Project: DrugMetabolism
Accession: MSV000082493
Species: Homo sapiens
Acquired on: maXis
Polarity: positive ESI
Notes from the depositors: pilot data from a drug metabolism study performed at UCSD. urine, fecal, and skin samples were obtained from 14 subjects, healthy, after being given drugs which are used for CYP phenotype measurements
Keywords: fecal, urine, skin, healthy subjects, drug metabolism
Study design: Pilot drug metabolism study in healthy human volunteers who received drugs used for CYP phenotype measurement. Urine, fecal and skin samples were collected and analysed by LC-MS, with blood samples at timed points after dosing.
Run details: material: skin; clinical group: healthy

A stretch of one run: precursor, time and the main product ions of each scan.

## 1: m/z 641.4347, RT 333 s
m/z        intensity
641.435    100
638.476    6
639.432    6
639.887    5
325.196    3
337.103    3
561.363    3
638.423    3
481.354    2
338.116    2
133.086    2
177.107    2
637.543    2
447.271    2
123.043    2
639.339    2
233.107    2
273.187    2

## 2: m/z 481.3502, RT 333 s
m/z        intensity
481.352    100
478.352    14
479.370    13
479.327    11
464.381    5
304.200    5
313.282    5
155.066    4
281.244    4
479.294    4
167.068    4
325.287    4
97.096     4
194.159    4
323.281    4
396.333    4
183.174    3
322.747    3

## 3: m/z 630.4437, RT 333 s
m/z        intensity
186.123    100
117.088    84
157.100    69
627.447    53
233.174    51
215.143    45
175.133    36
177.114    35
447.295    32
621.422    32
99.076     31
115.070    29
244.168    28
389.249    22
273.186    22
81.027     19
628.377    19
628.466    18

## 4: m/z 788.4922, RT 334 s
m/z        intensity
788.492    100
786.499    20
786.837    17
337.106    12
785.564    9
89.053     6
232.130    6
188.096    6
254.148    6
133.082    5
175.112    5
475.310    5
786.580    5
210.118    4
276.159    4
675.467    4
749.764    4
784.885    4

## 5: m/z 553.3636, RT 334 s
m/z        intensity
553.364    100
550.627    65
551.632    33
551.392    11
551.348    4
177.107    4
298.137    3
89.050     2
221.135    2
223.168    2
550.413    2
197.773    2
251.124    2
551.454    2
533.594    2
542.372    2
248.068    2
91.057     2

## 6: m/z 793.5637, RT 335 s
m/z        intensity
793.565    100
789.625    3
790.535    3
791.491    3
791.540    3
789.567    3
790.592    3
791.568    3
789.540    2
477.335    2
449.329    2
744.138    2
790.461    2
337.104    2
215.139    1
791.618    1
184.074    1
221.782    1

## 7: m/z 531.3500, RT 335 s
m/z        intensity
531.355    100
529.407    29
529.346    9
528.391    9
221.113    8
144.076    7
487.368    6
409.337    6
175.151    4
232.097    4
199.129    4
475.297    4
177.107    4
522.215    4
76.034     3
136.085    3
194.059    3
251.044    3

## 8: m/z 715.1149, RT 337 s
m/z        intensity
715.114    100
711.523    28
713.475    20
712.411    16
713.535    13
188.997    8
713.198    8
711.822    7
712.775    7
694.494    7
713.126    7
712.537    7
215.119    7
168.108    7
281.264    7
677.481    7
345.021    6
712.908    6

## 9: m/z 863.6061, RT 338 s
m/z        intensity
863.604    100
861.564    1
859.533    1
859.486    1
860.657    1
483.360    1
861.514    1
558.344    1
548.399    1
477.262    1
861.468    1
862.015    1
861.019    1
225.095    1
861.058    1
860.536    1
268.170    1
420.294    1

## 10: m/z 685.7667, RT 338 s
m/z        intensity
685.764    100
133.083    23
682.543    14
683.536    14
682.478    10
673.434    10
683.470    9
683.761    9
437.292    9
337.105    7
232.128    7
485.404    7
643.582    7
683.407    7
468.811    7
167.180    6
169.086    6
177.111    6

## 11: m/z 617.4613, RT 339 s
m/z        intensity
617.460    100
540.008    8
615.437    4
393.972    3
558.014    3
477.987    3
475.988    2
614.428    2
287.949    2
455.982    2
247.929    2
613.900    1
541.004    1
200.119    1
274.936    1
331.947    1
289.952    1
329.962    1

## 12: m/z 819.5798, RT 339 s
m/z        intensity
819.579    100
817.534    2
337.109    1
365.136    1
815.531    1
815.613    1
519.349    1
222.187    1
817.659    1
477.335    1
816.893    1
413.375    1
177.104    1
673.375    1

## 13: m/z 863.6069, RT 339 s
m/z        intensity
863.606    100
861.556    4
860.562    4
859.584    3
861.634    2
861.025    2
702.466    2
399.279    2
423.354    2
479.349    2
859.628    2
614.895    2
411.360    2
551.322    2
859.509    1
860.614    1
547.382    1
355.231    1

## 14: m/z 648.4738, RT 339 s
m/z        intensity
337.104    100
175.131    26
117.086    23
108.081    22
338.108    13
137.104    12
262.196    10
646.395    10
645.471    9
204.157    8
115.070    8
166.129    8
133.082    7
233.173    7
335.192    7
645.386    7
291.214    6
645.296    6

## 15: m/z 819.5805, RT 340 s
m/z        intensity
819.581    100
817.531    6
816.628    2
815.588    2
413.371    2
367.993    1
816.566    1
815.534    1
414.385    1
163.106    1
442.266    1
638.525    1
493.326    1
741.459    1
776.710    1
371.738    1
451.206    1
790.527    1

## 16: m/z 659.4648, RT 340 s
m/z        intensity
656.410    100
186.122    71
656.071    67
215.142    62
656.742    55
117.088    55
244.163    46
657.493    42
273.184    36
157.098    33
175.129    32
639.449    28
99.076     28
483.368    27
401.213    26
505.332    26
563.373    25
657.087    23

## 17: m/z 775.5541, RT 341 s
m/z        intensity
775.554    100
773.538    5
337.108    2
463.314    2
458.318    1
773.272    1
133.085    1
771.606    1
773.680    1
772.480    1
772.840    1
754.557    1
409.269    1
463.253    1
769.513    1
186.123    1
182.125    1
325.125    1

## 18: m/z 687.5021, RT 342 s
m/z        intensity
687.501    100
685.483    1

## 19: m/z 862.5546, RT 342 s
m/z        intensity
862.553    100
860.580    8
860.075    5
221.138    3
859.559    2
133.082    2
445.365    2
166.089    1
177.106    1
75.068     1
818.028    1
858.613    1
251.074    1
305.154    1
338.106    1
480.373    1
807.540    1
175.109    1

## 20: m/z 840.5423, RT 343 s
m/z        intensity
840.540    100
838.560    10
838.061    8
836.575    4
166.089    2
188.102    2
837.573    2
829.551    1
265.164    1
89.055     1
838.122    1
133.080    1
144.073    1
837.902    1
830.098    1
117.086    1
796.531    1
808.024    1

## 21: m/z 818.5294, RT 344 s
m/z        intensity
818.529    100
816.553    10
816.051    8
133.081    2
177.112    1
786.531    1
221.140    1
166.088    1
815.542    1
89.056     1
188.102    1
815.583    1
808.042    1
785.520    1
786.014    1
505.351    1
336.260    1
341.342    1

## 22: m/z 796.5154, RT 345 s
m/z        intensity
796.516    100
794.537    9
794.039    7
793.532    1
89.056     1
341.345    1
254.137    1
232.127    1
337.106    1
133.082    1
792.549    1
221.136    1
177.112    1
144.074    1
786.021    1
199.124    1
188.102    1
764.012    1

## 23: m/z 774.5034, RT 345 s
m/z        intensity
774.503    100
772.024    7
772.526    6
177.110    2
133.083    2
459.325    1
89.054     1
188.099    1
175.093    1
144.074    1
199.123    1
166.089    1
210.115    1

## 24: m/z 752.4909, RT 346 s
m/z        intensity
752.489    100
750.011    8
750.514    6
133.083    2
177.110    2
89.054     1
341.341    1
221.137    1
741.999    1
199.126    1
166.090    1
210.116    1
265.167    1

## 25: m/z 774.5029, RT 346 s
m/z        intensity
774.503    100
772.025    8
772.530    7
133.081    2
89.054     2
177.112    2
741.995    1
188.099    1
166.089    1
771.518    1
341.333    1
254.146    1
741.507    1
764.014    1
144.073    1
763.511    1
221.140    1
742.504    1

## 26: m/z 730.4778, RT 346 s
m/z        intensity
730.477    100
727.998    9
728.499    7
177.110    2
133.083    1
221.137    1
89.054     1
719.489    1
243.152    1
188.102    1
719.983    1

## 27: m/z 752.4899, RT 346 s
m/z        intensity
752.489    100
750.012    8
750.511    6
177.111    2
133.084    1
89.055     1
719.982    1
741.494    1
742.004    1
117.090    1
265.163    1
341.342    1
166.087    1
221.141    1
254.142    1
719.484    1
210.117    1

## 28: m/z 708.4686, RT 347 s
m/z        intensity
708.463    100
705.985    6
706.486    6
133.083    3
177.110    3
89.055     2
221.134    1
199.125    1
265.165    1
697.470    1
166.087    1
188.103    1
87.039     1
155.098    1

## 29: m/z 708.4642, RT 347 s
m/z        intensity
708.464    100
705.986    8
706.487    7
177.111    2
133.082    2
89.055     1
221.137    1
697.473    1
697.979    1
243.152    1
199.124    1

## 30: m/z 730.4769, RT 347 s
m/z        intensity
730.476    100
727.998    7
728.499    6
133.084    1
166.090    1
177.111    1
697.478    1
188.100    1
697.978    1
719.491    1
89.055     1
221.138    1
719.980    1
232.128    1

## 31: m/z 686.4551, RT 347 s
m/z        intensity
686.450    100
683.971    6
684.475    4
133.083    3
177.110    3
89.054     2
221.138    2
675.458    1
117.087    1
199.125    1
675.957    1
243.151    1
265.164    1
124.078    1
186.124    1
188.102    1
166.088    1
155.098    1

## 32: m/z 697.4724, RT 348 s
m/z        intensity
177.110    100
89.055     95
133.083    94
694.439    88
166.089    59
694.938    55
697.470    54
232.130    52
695.440    51
188.103    42
254.142    39
210.114    39
221.139    30
276.156    28
333.194    27
144.074    27
358.270    27
421.241    27

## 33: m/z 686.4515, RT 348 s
m/z        intensity
686.450    100
683.971    8
684.474    6
177.111    2
133.082    2
89.055     1
675.458    1
221.137    1
186.122    1
675.959    1
199.126    1
243.152    1
117.087    1
215.143    1
265.164    1

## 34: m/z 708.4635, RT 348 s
m/z        intensity
708.463    100
705.987    7
706.489    6
177.111    2
133.082    2
89.054     2
697.980    1
675.963    1
675.459    1
697.467    1
166.088    1
188.102    1
221.140    1
365.140    1
144.073    1
232.128    1
254.140    1
276.153    1

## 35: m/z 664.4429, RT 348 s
m/z        intensity
664.437    100
661.962    6
133.083    5
662.462    5
177.111    4
89.055     3
221.138    2
653.445    2
199.125    1
243.151    1
155.098    1
653.947    1
265.167    1
117.087    1
124.076    1
144.073    1
188.102    1
166.089    1

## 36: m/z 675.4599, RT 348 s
m/z        intensity
133.082    100
89.054     85
177.110    66
672.420    57
210.114    57
175.131    53
117.087    51
675.460    50
108.082    48
166.087    45
188.102    45
233.172    40
144.074    39
254.143    37
672.929    35
232.129    32
673.430    32
358.271    29

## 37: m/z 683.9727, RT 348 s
m/z        intensity
683.972    100
177.111    26
133.084    20
89.055     17
675.962    15
675.458    15
166.087    12
144.075    11
221.137    11
188.102    10
653.448    9
210.116    8
653.945    8
253.290    6
186.125    6
254.142    5
549.313    5
447.291    5

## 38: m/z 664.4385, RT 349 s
m/z        intensity
664.437    100
661.959    8
662.461    5
177.110    2
133.083    2
89.055     2
653.446    1
653.948    1
221.138    1
265.166    1
243.151    1
631.430    1
654.452    1
341.345    1
199.124    1
155.096    1

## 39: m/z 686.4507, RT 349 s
m/z        intensity
686.450    100
683.973    6
684.473    4
133.083    2
89.055     2
177.112    2
166.089    1
186.121    1
144.074    1
675.456    1
653.445    1
215.145    1
221.136    1
117.087    1
188.103    1
675.955    1
273.187    1
447.292    1

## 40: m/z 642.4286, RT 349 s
m/z        intensity
642.424    100
133.083    4
177.111    4
640.445    4
639.945    3
89.055     3
221.138    1
155.097    1
199.123    1
631.433    1
265.165    1
243.150    1
166.088    1
124.078    1
631.941    1
232.129    1

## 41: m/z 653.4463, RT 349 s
m/z        intensity
133.083    100
89.055     90
210.114    67
177.110    63
653.446    60
188.102    58
650.413    58
650.911    55
254.142    53
166.088    51
337.104    48
232.130    39
358.273    39
144.075    38
527.309    38
276.157    30
377.214    26
336.257    25

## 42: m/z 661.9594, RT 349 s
m/z        intensity
661.961    100
133.082    48
89.054     35
177.110    28
166.089    22
653.949    21
653.445    20
210.116    16
188.100    13
221.137    12
144.075    12
631.430    11
631.935    10
265.161    10
254.141    9
232.128    8
333.185    8
87.038     8

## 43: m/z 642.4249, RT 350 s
m/z        intensity
642.424    100
639.946    7
640.449    4
133.083    2
177.110    2
631.433    2
89.055     2
221.137    1
631.936    1
199.125    1
243.151    1
155.098    1
254.144    1
166.088    1

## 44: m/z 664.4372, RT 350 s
m/z        intensity
664.437    100
661.959    5
662.461    4
133.082    2
89.055     2
631.431    1
653.442    1
177.109    1
188.102    1
631.937    1
144.076    1
232.128    1
210.114    1
166.087    1
653.943    1
221.136    1
254.140    1

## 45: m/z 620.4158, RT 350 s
m/z        intensity
620.411    100
133.082    4
89.055     3
177.110    3
617.934    3
618.434    3
221.136    2
540.005    2
199.125    1
155.097    1
609.419    1
243.151    1
609.919    1
477.989    1
393.971    1
265.162    1
558.019    1
166.087    1

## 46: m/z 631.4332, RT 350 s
m/z        intensity
133.083    100
89.055     85
166.088    58
188.102    54
254.144    50
210.116    49
177.111    49
631.436    49
232.127    48
628.393    45
144.074    44
276.154    33
505.294    28
628.904    27
221.138    26
377.214    26
336.260    22
629.404    20

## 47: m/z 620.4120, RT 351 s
m/z        intensity
620.411    100
617.932    4
618.435    3
133.083    2
177.111    2
89.055     1
221.139    1
540.005    1
609.423    1
609.919    1
199.125    1
155.097    1
144.074    1
232.129    1
188.102    1
166.089    1
558.012    1

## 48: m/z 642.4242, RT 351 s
m/z        intensity
642.424    100
639.946    5
640.444    4
133.083    2
609.419    2
89.055     2
177.109    1
144.074    1
631.936    1
609.924    1
210.114    1
166.088    1
232.127    1
631.432    1
254.143    1
483.787    1
336.263    1

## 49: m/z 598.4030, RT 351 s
m/z        intensity
598.398    100
133.083    5
177.111    3
89.055     3
595.922    2
596.422    2
221.139    2
199.124    1
587.909    1
155.097    1
587.408    1
243.150    1
265.164    1
124.077    1
144.074    1
188.101    1
146.090    1
87.040     1

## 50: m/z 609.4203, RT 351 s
m/z        intensity
133.084    100
89.055     78
166.088    53
188.102    48
210.117    48
177.111    45
144.075    42
254.142    34
609.422    33
232.129    33
483.283    26
221.136    25
276.155    24
606.386    24
606.889    18
358.273    17
421.242    17
377.218    16

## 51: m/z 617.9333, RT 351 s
m/z        intensity
617.933    100
133.083    58
540.007    48
89.055     41
177.110    40
609.418    37
609.926    32
188.102    23
166.088    21
587.913    21
144.076    19
587.408    16
254.141    15
461.264    14
477.985    14
85.095     14
210.115    13
483.280    12

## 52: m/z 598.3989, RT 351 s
m/z        intensity
598.398    100
595.921    4
596.422    3
177.111    2
133.083    2
89.055     2
587.408    2
221.138    1
587.907    1
199.124    1
210.115    1
461.266    1
155.096    1
243.149    1
232.128    1

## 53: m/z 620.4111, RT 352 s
m/z        intensity
620.411    100
617.934    4
540.006    4
618.436    3
89.055     2
133.083    2
587.409    2
609.420    1
587.909    1
166.088    1
177.110    1
558.012    1
221.138    1
188.101    1
609.924    1
477.991    1
475.995    1
254.143    1

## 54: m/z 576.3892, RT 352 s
m/z        intensity
576.385    100
133.083    5
177.110    5
89.055     4
221.137    2
199.124    2
573.911    2
574.409    1
155.096    1
565.898    1
243.151    1
565.394    1
166.089    1
265.164    1
439.250    1
124.079    1
102.062    1
450.279    1

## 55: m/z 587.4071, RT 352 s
m/z        intensity
133.082    100
89.055     89
188.102    62
177.110    61
144.074    57
166.089    55
210.115    53
254.142    45
232.129    42
461.267    39
587.412    36
377.213    27
584.373    26
85.097     26
221.137    21
276.154    21
336.257    17
333.188    15

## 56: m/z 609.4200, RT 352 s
m/z        intensity
89.055     100
133.083    76
188.101    67
606.383    66
177.110    58
576.886    41
606.887    40
232.128    38
210.114    37
607.390    28
221.137    26
265.162    24
609.422    24
254.143    22
314.246    21
166.092    21
97.097     19
336.257    18

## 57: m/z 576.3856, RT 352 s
m/z        intensity
576.385    100
133.082    3
177.111    2
89.055     2
574.410    2
573.908    2
221.137    2
565.395    1
155.097    1
199.124    1
565.895    1
166.088    1
243.151    1
210.115    1
439.251    1
144.074    1
188.102    1

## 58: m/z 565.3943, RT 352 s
m/z        intensity
89.055     100
133.083    83
188.102    77
166.088    69
144.074    49
177.111    49
210.115    46
232.127    35
439.253    33
254.143    29
85.096     28
565.393    24
377.216    22
276.154    19
439.754    16
341.343    15
358.269    14
221.138    13

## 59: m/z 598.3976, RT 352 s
m/z        intensity
598.398    100
133.083    3
595.918    2
89.055     2
596.417    2
144.075    1
177.109    1
565.394    1
166.088    1
254.141    1
188.100    1
587.408    1
232.131    1
565.896    1
587.913    1
221.137    1
358.270    1
210.114    1

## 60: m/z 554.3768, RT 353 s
m/z        intensity
554.372    100
133.083    6
177.110    5
89.055     4
155.097    2
221.137    2
199.125    2
552.394    1
124.077    1
543.383    1
102.063    1
243.152    1
543.882    1
551.892    1
551.634    1
265.164    1
85.096     1
144.073    1
